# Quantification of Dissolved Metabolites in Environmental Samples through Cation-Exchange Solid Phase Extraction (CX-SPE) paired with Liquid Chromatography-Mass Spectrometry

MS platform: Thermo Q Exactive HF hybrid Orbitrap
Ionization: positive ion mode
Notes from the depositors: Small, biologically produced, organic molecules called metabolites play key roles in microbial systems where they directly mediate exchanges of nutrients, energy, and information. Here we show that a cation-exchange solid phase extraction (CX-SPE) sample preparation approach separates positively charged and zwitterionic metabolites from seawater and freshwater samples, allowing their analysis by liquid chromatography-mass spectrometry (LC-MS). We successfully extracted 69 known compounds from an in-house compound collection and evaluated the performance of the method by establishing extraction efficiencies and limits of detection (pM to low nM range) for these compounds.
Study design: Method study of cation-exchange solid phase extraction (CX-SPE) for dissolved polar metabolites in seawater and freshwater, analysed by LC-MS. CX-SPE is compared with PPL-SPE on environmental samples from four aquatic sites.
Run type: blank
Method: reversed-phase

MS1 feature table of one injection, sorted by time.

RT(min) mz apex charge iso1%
9.22 372.160 5.2e4 - -
9.23 288.254 5.8e4 - -
9.23 140.015 9.1e4 - -
9.25 222.532 6.0e4 - -
9.25 437.044 5.9e4 - -
9.25 307.191 4.1e4 - -
9.26 181.014 4.1e4 - -
9.26 124.041 1.1e5 - -
9.27 102.092 1.7e5 - -
9.29 460.270 7.0e4 - -
9.29 333.206 5.4e4 - -
9.30 415.212 5.8e4 - -
9.30 461.198 4.4e4 - -
9.30 183.989 4.1e4 - -
9.31 102.092 1.6e5 - -
9.32 460.195 1.7e5 - -
9.32 102.027 8.0e4 - -
9.32 181.014 4.5e4 - -
9.33 254.248 4.3e4 - -
9.35 274.036 7.8e4 - -
9.35 361.144 5.2e4 - -
9.36 214.253 4.4e4 - -
9.37 124.041 1.1e5 - -
9.37 102.092 1.7e5 - -
9.38 253.123 2.4e5 1 23
9.38 304.191 1.6e5 1 24
9.38 498.177 9.4e4 - -
9.38 332.222 7.2e4 - -
9.38 263.546 6.6e4 - -
9.38 418.238 6.3e4 - -
9.38 262.547 6.1e4 - -
9.38 343.133 4.6e4 - -
9.38 243.196 4.8e4 - -
9.38 181.014 4.7e4 - -
9.39 209.077 1.1e5 - -
9.39 257.168 9.5e4 - -
9.41 209.077 1.1e5 - -
9.41 104.532 8.3e4 - -
9.41 108.023 3.9e4 - -
9.42 376.249 5.4e4 - -
9.42 353.173 4.3e4 - -
9.43 288.254 2.5e5 1 16
9.43 124.042 1.1e5 - -
9.43 279.252 5.1e4 - -
9.43 201.034 4.6e4 - -
9.43 331.191 6.2e4 - -
9.43 253.191 4.6e4 - -
9.44 363.123 4.1e4 - -
9.45 278.248 2.3e5 - -
9.45 279.232 5.3e4 - -
9.45 301.180 2.0e5 1 29
9.45 437.175 1.2e5 1 34
9.45 297.243 4.6e4 - -
9.45 183.989 4.2e4 - -
9.46 479.216 8.4e4 - -
9.46 336.254 5.7e4 - -
9.46 472.213 1.2e5 1 36
9.46 164.982 5.2e4 - -
9.46 397.199 4.6e4 - -
9.46 375.217 4.6e4 - -
9.46 111.522 3.8e4 - -
9.47 124.041 1.1e5 - -
9.47 288.290 7.3e4 - -
9.47 267.583 5.0e4 2 40
9.47 500.203 4.0e4 - -
9.48 453.217 7.7e4 1 30
9.49 361.201 5.1e4 - -
9.49 102.043 4.6e4 - -
9.49 348.160 4.1e4 - -
9.49 447.200 1.1e5 1 22
9.49 199.170 4.5e4 - -
9.49 307.106 4.3e4 - -
9.49 284.238 4.1e4 - -
9.49 229.200 4.0e4 - -
9.50 299.164 4.1e4 - -
9.50 436.270 1.5e5 1 24
9.50 438.190 4.7e4 - -
9.50 181.014 4.4e4 - -
9.51 410.052 1.1e5 - -
9.51 248.581 3.8e4 - -
9.51 94.546 1.3e5 - -
9.51 265.180 9.2e4 - -
9.51 410.160 9.1e4 - -
9.51 332.041 5.9e4 - -
9.53 480.296 6.9e4 - -
9.54 102.041 6.8e4 - -
9.54 315.196 1.4e5 1 24
9.54 524.323 8.7e4 1 38
9.54 162.547 7.7e4 - -
9.54 92.523 4.5e4 - -
9.55 267.091 1.7e5 2 35
9.56 124.041 1.2e5 - -
9.56 246.578 5.3e4 - -
9.56 211.169 4.4e4 - -
9.56 214.253 1.0e5 - -
9.56 337.075 4.5e4 - -
9.57 430.202 2.8e5 1 31
9.57 223.064 2.4e5 - -
9.57 218.050 1.1e5 - -
9.57 297.083 1.1e5 - -
